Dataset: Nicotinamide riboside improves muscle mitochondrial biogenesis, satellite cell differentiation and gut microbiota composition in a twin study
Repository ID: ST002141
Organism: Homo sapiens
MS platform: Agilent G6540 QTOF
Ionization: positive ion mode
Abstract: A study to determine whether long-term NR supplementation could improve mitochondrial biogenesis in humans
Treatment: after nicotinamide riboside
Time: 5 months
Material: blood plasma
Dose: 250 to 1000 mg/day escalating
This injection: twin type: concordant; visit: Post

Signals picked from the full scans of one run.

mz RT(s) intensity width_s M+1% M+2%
1246.755 286 3.6e3 10 - -
1314.742 287 3.3e3 10 - -
1450.717 287 2.5e3 9 38 -
1518.703 287 2.4e3 10 32 12
1586.689 287 2.1e3 9 38 21
974.808 287 4.8e3 10 22 -
1042.794 287 4.3e3 10 22 13
1110.781 287 4.1e3 10 - -
1178.768 287 4.0e3 10 - -
1382.729 287 2.9e3 9 26 -
140.068 287 2.3e3 9 - -
144.982 290 4.7e3 14 7 48
161.128 291 2.1e3 5 - -
150.058 293 1.2e4 3 7 5
160.097 293 4.9e3 4 - -
203.139 298 4.6e3 4 14 -
242.284 298 2.7e3 158 - -
482.404 300 2.1e3 123 - -
394.352 301 2.4e3 136 - -
213.000 302 6.8e3 4 9 -
403.010 302 6.0e3 3 - -
761.046 302 3.0e3 2 30 -
178.086 302 2.6e3 2 - -
593.018 302 2.5e3 4 - -
783.027 302 2.3e3 3 34 -
438.378 303 2.4e3 128 - -
118.086 307 2.1e5 3 5 1
72.081 307 5.3e4 3 5 -
148.096 307 4.0e3 3 - -
174.112 307 3.0e3 2 - -
158.964 307 2.1e3 7 - -
162.112 308 3.4e6 4 7 1
116.071 308 3.4e5 3 5 -
70.065 308 3.9e4 3 4 -
184.094 308 1.1e4 3 - -
160.034 308 8.7e3 3 8 -
138.052 308 5.4e3 3 14 -
323.217 308 3.8e3 2 - -
146.081 310 2.5e4 3 7 -
229.154 314 9.9e3 6 13 -
